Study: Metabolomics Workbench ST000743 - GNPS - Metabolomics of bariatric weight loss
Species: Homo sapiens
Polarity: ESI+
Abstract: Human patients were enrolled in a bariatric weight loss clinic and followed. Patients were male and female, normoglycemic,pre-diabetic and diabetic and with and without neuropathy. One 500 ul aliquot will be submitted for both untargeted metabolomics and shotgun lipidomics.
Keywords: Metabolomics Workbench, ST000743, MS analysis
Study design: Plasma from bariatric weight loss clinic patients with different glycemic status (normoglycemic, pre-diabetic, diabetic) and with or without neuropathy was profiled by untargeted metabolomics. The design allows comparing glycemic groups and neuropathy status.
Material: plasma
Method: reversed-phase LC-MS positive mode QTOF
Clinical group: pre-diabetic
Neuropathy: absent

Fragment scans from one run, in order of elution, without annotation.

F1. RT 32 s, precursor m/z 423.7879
m/z	abundance
307.909	100
342.119	79
371.255	55
359.284	54
347.033	53
221.157	32
406.300	29
151.956	18
112.893	15
423.783	15
347.016	13
341.913	13
114.893	13
161.128	9
138.945	8
133.091	8

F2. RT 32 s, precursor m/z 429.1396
m/z	abundance
429.141	100
369.004	14
331.060	2
119.085	1
133.062	1
411.305	1
325.008	1
160.904	1
105.070	1
390.985	1
368.845	1
346.933	1
412.177	1
411.278	1
412.282	1
392.959	1
346.965	1
330.955	1
114.894	1
166.955	1
391.008	1
308.847	1

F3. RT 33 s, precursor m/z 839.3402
m/z	abundance
453.168	100
425.138	46
839.344	12

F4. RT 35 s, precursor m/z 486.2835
m/z	abundance
486.279	100
469.349	24
71.062	16
451.348	10
433.336	9
100.113	5
387.331	4
426.132	4
451.329	4
415.323	4
387.184	4
279.231	3
305.248	2
133.086	2
72.063	2
371.247	2
426.154	2
405.336	2
371.232	2
415.343	2
89.062	2
323.229	2

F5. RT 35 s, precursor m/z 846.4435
m/z	abundance
415.213	100
432.239	52
846.445	26
119.086	11
281.140	8
135.081	3
397.201	2
295.119	2

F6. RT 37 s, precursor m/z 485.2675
m/z	abundance
485.267	100
71.062	33
449.376	2
425.114	1
425.148	1
384.108	1
483.751	1
467.352	1
414.309	1
409.178	1
468.374	1
450.321	1
425.131	1
219.042	1
365.082	1
468.338	1
467.383	1

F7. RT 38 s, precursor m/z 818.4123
m/z	abundance
415.212	100
432.237	57
818.412	35
387.179	34
404.208	18
119.086	9
281.137	5
135.080	3
267.124	3
295.117	2
105.071	1

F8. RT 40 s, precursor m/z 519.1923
m/z	abundance
437.195	100
519.197	18
459.176	4
453.166	3
416.217	2
303.130	1

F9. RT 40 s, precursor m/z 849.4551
m/z	abundance
417.219	100
849.453	95
416.215	84
434.245	56
433.243	54
415.212	51
418.221	45
435.250	28
432.241	25
119.085	15
120.089	8
453.169	7
437.190	6
435.169	6
282.144	6
135.081	5
281.139	4
283.141	4
296.122	3
398.210	2
121.090	2
136.086	2

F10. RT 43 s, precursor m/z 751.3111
m/z	abundance
437.194	100
337.105	24
751.313	22
453.167	13
455.165	2
337.236	1
438.194	1
454.178	1

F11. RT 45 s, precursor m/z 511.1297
m/z	abundance
453.168	100
511.127	78
437.194	37
494.211	14
452.168	14
97.077	14
96.922	9
434.154	4
396.115	3
451.149	3
493.224	2
332.130	2
451.180	2
395.106	2
451.207	2
378.106	1
377.048	1
388.201	1
509.485	1
353.088	1
433.162	1

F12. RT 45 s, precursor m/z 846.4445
m/z	abundance
415.212	100
432.239	31
846.445	17
119.086	9
281.139	7
135.081	3
397.201	2
295.118	2

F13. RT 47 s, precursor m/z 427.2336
m/z	abundance
427.235	100
59.063	18
391.324	4
392.280	2
410.315	2
363.344	1
409.326	1
373.307	1
363.324	1
167.069	1
369.125	1
368.002	1
224.170	1
410.297	1
284.167	1

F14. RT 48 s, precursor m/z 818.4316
m/z	abundance
387.192	100
415.214	46
818.426	39
404.220	32
432.237	12
331.133	11
119.084	5
267.125	2
801.413	2
281.136	2
437.189	1
782.229	1

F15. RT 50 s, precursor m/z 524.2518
m/z	abundance
451.166	100
395.104	15
331.131	9
387.197	7
433.156	7
507.228	7
377.093	4
489.355	2
507.368	2
339.036	1
223.168	1

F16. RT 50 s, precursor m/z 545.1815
m/z	abundance
489.120	100
545.183	86
425.153	3
88.113	1

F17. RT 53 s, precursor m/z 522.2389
m/z	abundance
449.151	100
393.088	34
522.245	25
505.223	21
337.026	8
385.161	6
260.993	4
265.112	3
466.179	3
105.071	2
119.050	2
279.162	2
505.359	1
454.175	1
460.173	1

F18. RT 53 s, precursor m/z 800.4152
m/z	abundance
415.209	100
369.183	47
800.422	31
432.247	30
386.213	28
449.151	11
281.136	9
313.116	9
119.085	6
399.192	5
397.215	4
522.245	4
295.122	3
454.173	3
453.168	3
397.197	3
457.165	3
219.101	3
251.132	3
135.081	2
437.192	2
385.967	2

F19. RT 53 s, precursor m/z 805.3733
m/z	abundance
437.194	100
805.371	47
391.190	12
407.185	4
421.223	3
453.162	1
391.098	1

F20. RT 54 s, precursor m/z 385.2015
m/z	abundance
133.065	100
251.128	60
385.202	21
350.275	6
325.162	4
105.072	3
235.126	3
349.272	3
59.064	3
119.087	3
332.268	3
151.079	2
171.115	2
325.184	2
367.283	2
159.113	2
368.390	2
368.274	1
88.113	1
135.082	1
368.300	1
119.051	1

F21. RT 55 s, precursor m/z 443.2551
m/z	abundance
443.257	100
59.063	25
389.345	11
407.357	5
119.087	4
135.078	2
147.122	2
147.114	2
301.138	2
371.347	1
425.352	1
426.334	1
120.090	1
360.957	1
343.338	1
390.352	1
101.109	1
136.089	1
408.346	1
383.246	1
354.280	1
338.997	1

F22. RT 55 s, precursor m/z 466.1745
m/z	abundance
393.089	100
449.153	92
466.177	51
337.023	33
448.349	13
430.337	12
449.368	9
431.354	9
406.171	7
449.337	7
412.325	6
449.220	6
413.304	5
402.353	5
413.344	4
387.328	4
420.351	4
449.305	4
389.333	3
133.065	3
365.142	3
413.321	3

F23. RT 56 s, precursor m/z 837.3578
m/z	abundance
453.167	100
423.160	57
837.366	32
495.216	17
439.205	3
438.199	2
423.219	2
422.194	2
437.198	2
425.157	1
455.168	1
421.203	1
415.209	1

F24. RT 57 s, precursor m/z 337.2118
m/z	abundance
337.215	100
59.062	52
133.065	4
279.090	4
319.264	2
159.115	1
277.224	1
319.232	1
187.110	1
232.971	1
119.087	1
157.102	1
261.170	1
254.104	1
105.073	1

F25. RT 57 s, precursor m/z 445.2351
m/z	abundance
445.239	100
59.062	19
428.217	17
428.364	4
119.084	4
392.328	3
120.088	2
427.322	2
391.343	2
427.218	1
427.352	1
340.999	1
333.105	1
102.130	1
60.065	1
185.118	1
133.066	1
410.330	1
364.330	1
391.369	1
135.080	1
382.342	1

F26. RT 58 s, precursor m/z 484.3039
m/z	abundance
484.303	100
431.352	58
467.373	49
449.363	38
403.356	35
413.342	31
88.113	29
389.342	10
327.202	4
421.365	3
395.332	3
385.351	2
291.231	2
387.323	2
273.258	2
149.132	1
333.279	1
265.212	1
371.334	1
407.362	1
331.263	1
371.320	1

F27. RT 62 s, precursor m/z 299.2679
m/z	abundance
281.248	100
187.001	21
130.936	12
263.240	12
243.069	8
57.072	8
253.253	8
245.221	7
123.114	7
152.029	6
95.085	6
133.099	6
81.071	5
67.056	5
96.950	5
153.015	5
243.053	5
83.085	4
165.130	4
97.101	4
141.126	4
69.071	4

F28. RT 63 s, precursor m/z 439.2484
m/z	abundance
439.247	100
119.085	94
261.114	51
133.065	16
421.347	9
338.210	7
393.329	7
403.321	7
305.159	7
111.044	6
177.093	5
319.144	4
385.310	4
223.158	4
117.072	3
319.166	3
379.226	3
379.028	3
403.372	3
386.298	3
91.058	2
189.167	2

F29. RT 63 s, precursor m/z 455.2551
m/z	abundance
455.254	100
59.063	26
420.345	2
395.169	1
337.212	1
419.347	1
437.330	1
438.322	1
437.354	1

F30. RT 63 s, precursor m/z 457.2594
m/z	abundance
457.264	100
161.134	13
59.062	8
337.206	7
422.329	5
119.083	5
440.277	4
440.350	4
135.083	3
404.318	3
403.345	3
376.326	2
133.100	2
397.279	2
156.137	2
397.229	2
440.239	2
264.143	2
88.112	2
386.311	1
279.235	1
157.142	1

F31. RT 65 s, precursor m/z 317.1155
m/z	abundance
317.115	100
282.252	22
300.262	14
256.965	4
264.240	4
254.263	3
246.235	2
281.253	2
299.259	1
198.153	1
152.142	1
176.146	1
99.082	1
71.089	1
67.054	1
95.091	1
194.171	1
151.113	1
155.141	1
138.100	1
83.090	1
165.166	1

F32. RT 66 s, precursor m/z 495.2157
m/z	abundance
495.213	100
184.073	54
477.316	18
185.075	15
104.107	6
435.159	5
437.204	2
105.108	2
124.998	2
86.096	2
435.223	2
258.109	2
418.252	2
312.263	2
460.339	1

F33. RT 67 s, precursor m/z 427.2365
m/z	abundance
427.241	100
59.063	15
119.085	6
409.311	3
88.113	2
133.066	2
322.972	2
89.116	1
101.110	1
395.193	1
367.208	1
409.280	1

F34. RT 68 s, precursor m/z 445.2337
m/z	abundance
445.238	100
59.063	13
428.218	3
427.315	2
399.262	1
428.197	1
391.319	1
88.114	1
167.071	1

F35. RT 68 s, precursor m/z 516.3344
m/z	abundance
457.232	100
311.260	11
102.128	9
415.213	9
104.109	8
59.066	8
146.981	6
499.357	6
481.388	5
481.298	4
119.083	4
413.208	4
499.256	4
179.136	3
514.702	2
499.288	2
453.331	2
281.243	2
498.373	2

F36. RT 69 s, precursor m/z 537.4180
m/z	abundance
537.416	100
519.403	48
501.394	26
502.403	21
520.249	20
520.430	10
520.219	10
502.386	8
389.339	8
405.310	8
466.378	7
278.218	6
450.157	5
405.381	5
105.072	5
477.302	5
393.087	5
520.399	4
483.380	4
394.100	4
280.127	3
484.399	3

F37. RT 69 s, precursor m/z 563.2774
m/z	abundance
503.311	100
545.410	46
59.063	22
528.383	15
285.163	11
505.331	10
503.360	10
483.425	10
419.177	9
527.309	8
268.188	7
229.112	7
285.174	6
421.142	4
285.190	4

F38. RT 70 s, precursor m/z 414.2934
m/z	abundance
397.202	100
263.128	30
119.087	12
133.064	9
207.100	6
135.079	6
201.128	5
247.134	4
379.325	3
199.112	2
397.313	2
157.099	2
145.099	2
171.117	2
88.113	2
129.055	2
107.085	1
95.049	1
245.121	1
361.315	1
113.058	1

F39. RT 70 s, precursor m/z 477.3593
m/z	abundance
477.362	100
460.286	9
441.373	7
459.273	5
459.332	4
441.338	3
59.064	3
417.363	2
459.390	2
241.045	2
459.371	2
219.179	2
442.306	2
213.174	2
336.257	1
459.305	1
419.195	1
237.181	1
88.122	1

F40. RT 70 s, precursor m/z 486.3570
m/z	abundance
486.358	100
433.370	51
415.357	41
451.379	37
469.384	35
88.113	29
405.370	17
397.339	6
469.262	6
389.340	4
391.354	4
319.266	4
399.247	4
307.261	3
397.363	3
423.372	3
437.327	3
293.250	3
387.355	3
71.066	2
303.265	2
451.410	2

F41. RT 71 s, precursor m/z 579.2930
m/z	abundance
301.142	100
579.300	42
521.344	19
184.072	6
562.278	2
519.324	2
452.166	2
561.510	2
543.427	2
457.320	1
59.063	1
421.194	1
393.088	1
481.232	1
395.095	1
503.327	1
396.116	1

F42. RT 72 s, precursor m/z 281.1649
m/z	abundance
151.028	100
150.027	86
149.023	56
281.163	34
207.092	21
206.088	9
205.089	6
135.082	6
122.030	5
263.238	5
119.093	4
235.241	4
121.033	3
57.072	3
245.225	3
263.198	2
67.056	2
123.115	2
149.128	2
123.033	2
58.079	2
245.191	1

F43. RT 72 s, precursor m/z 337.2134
m/z	abundance
59.062	100
337.213	80
279.090	13
133.066	4
201.040	3
159.112	2
119.085	2
159.118	1
187.110	1
131.085	1
216.951	1
191.182	1
319.195	1
319.215	1
79.056	1

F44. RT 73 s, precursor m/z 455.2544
m/z	abundance
455.252	100
59.062	34
419.350	7
401.343	7
119.084	6
228.231	5
395.352	4
391.361	4
377.340	3
414.266	2
437.355	2
279.130	2
133.062	1
323.264	1
438.350	1
437.338	1
228.242	1
171.121	1
395.248	1
384.339	1
205.159	1
319.264	1

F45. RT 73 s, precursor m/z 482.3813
m/z	abundance
184.073	100
464.317	30
447.347	24
465.361	24
429.338	14
104.107	13
299.259	7
401.343	7
411.324	7
125.001	6
279.231	3
86.098	3
317.234	3
166.063	2
480.805	2
383.343	2

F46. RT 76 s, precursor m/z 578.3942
m/z	abundance
520.340	100
578.392	16
184.073	13
502.329	5
104.107	2
451.162	1
561.277	1

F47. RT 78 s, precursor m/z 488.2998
m/z	abundance
471.278	100
415.216	81
119.085	48
135.080	24
435.374	16
133.065	15
417.385	14
249.107	11
471.351	10
417.366	10
453.396	9
471.328	8
281.138	7
295.113	7
471.401	7
407.383	6
391.339	6
282.264	6
233.119	6
309.174	6
471.371	4
429.244	4

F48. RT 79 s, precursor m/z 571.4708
m/z	abundance
571.468	100
184.073	67
553.350	20
185.078	14
59.061	12
554.425	10
104.104	6
553.329	5
227.199	5
228.209	3
553.382	3
536.412	3
293.167	3
129.100	3
510.202	3
258.103	2

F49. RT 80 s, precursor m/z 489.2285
m/z	abundance
489.228	100
59.062	21
472.272	10
416.219	6
119.085	4
250.115	2
120.090	2
431.159	1
418.376	1
415.204	1
392.330	1
472.351	1
133.066	1
429.255	1
103.084	1
310.183	1
301.139	1
281.138	1
472.328	1
454.376	1
383.147	1
211.042	1

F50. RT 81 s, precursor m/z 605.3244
m/z	abundance
605.323	100
520.343	14
547.353	9
59.062	5
546.362	4
184.073	3
547.383	3
588.433	2
587.427	1
529.345	1
588.400	1
104.108	1
545.303	1
529.915	1
503.345	1
279.105	1
461.213	1

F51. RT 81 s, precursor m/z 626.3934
m/z	abundance
568.341	100
591.472	12
184.075	7
609.466	7
573.452	7
566.323	6
626.397	6
564.299	5
544.317	5
104.107	4
275.200	4
573.493	4
555.460	4
550.324	4
542.326	4
507.235	3
566.288	3
462.223	2
609.359	2
564.253	2
550.359	2
526.344	2

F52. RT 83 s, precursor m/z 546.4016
m/z	abundance
184.072	100
529.372	59
528.342	20
403.234	11
291.234	9
185.075	6
133.084	5
104.107	4
247.204	4
186.076	4
124.999	3
335.260	3
165.091	3
177.111	3
529.257	3
209.117	2

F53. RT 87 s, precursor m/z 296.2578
m/z	abundance
149.023	100
279.161	19
205.086	18
296.257	3
121.028	3

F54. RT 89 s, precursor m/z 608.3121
m/z	abundance
573.451	100
591.462	93
549.252	55
555.436	51
313.146	31
590.450	22
534.294	16
279.236	16
435.342	13
549.219	12
459.360	12
205.087	12
521.351	11
399.318	11
401.338	9
475.363	8
277.212	8
104.109	7
537.421	7
330.183	6
387.335	6
572.426	5

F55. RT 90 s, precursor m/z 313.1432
m/z	abundance
149.022	100
91.054	63
313.141	47
205.085	39
295.198	5
170.115	5
121.033	4
65.038	3
277.211	3
281.246	2
57.070	2
149.140	2
263.202	2
253.201	2
239.069	2
215.114	2
253.188	2
83.091	2
145.109	2
296.230	2
295.254	2
121.099	1

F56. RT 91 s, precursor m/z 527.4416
m/z	abundance
527.443	100
59.062	21
474.361	3
510.317	2
386.275	2
510.372	1
497.767	1
104.108	1
184.074	1
467.301	1
426.162	1
510.431	1
492.360	1
486.293	1
301.135	1
519.352	1
468.289	1
459.249	1
219.169	1

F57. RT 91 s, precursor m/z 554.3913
m/z	abundance
496.342	100
184.073	16
554.395	15
478.330	7
104.107	2

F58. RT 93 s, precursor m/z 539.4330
m/z	abundance
521.420	100
539.436	50
503.409	32
522.429	15
391.358	13
504.414	9
405.379	8
485.392	8
379.293	8
467.389	7
468.394	6
407.318	4
343.266	4
393.379	4
486.396	3
223.166	3
504.391	3
361.272	2
375.386	2
486.415	2
263.233	2
187.149	2

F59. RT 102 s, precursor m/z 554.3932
m/z	abundance
496.341	100
554.395	15
184.073	11
478.330	7
104.107	2

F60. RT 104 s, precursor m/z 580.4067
m/z	abundance
522.357	100
580.407	22
184.074	10
504.347	5
302.145	3
301.143	3
104.108	2

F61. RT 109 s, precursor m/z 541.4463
m/z	abundance
523.438	100
505.429	46
541.453	38
281.247	22
506.432	19
219.173	19
524.437	18
317.267	15
487.420	15
504.341	12
523.365	10
299.258	10
104.108	10
469.402	9
459.417	7
511.794	7
488.427	6
457.197	6
500.203	5
207.177	5
483.234	5
393.156	5

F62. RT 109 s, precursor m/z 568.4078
m/z	abundance
510.357	100
184.073	31
568.410	20
509.270	4
492.340	3

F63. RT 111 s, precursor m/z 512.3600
m/z	abundance
512.365	100
184.073	22
495.407	21
477.400	13
185.077	8
186.079	8
459.386	6
441.377	5
494.352	5
327.202	4
431.387	2
133.089	1
361.305	1
319.256	1
104.107	1
423.358	1
393.375	1
510.748	1
281.248	1
317.244	1
166.064	1
349.314	1
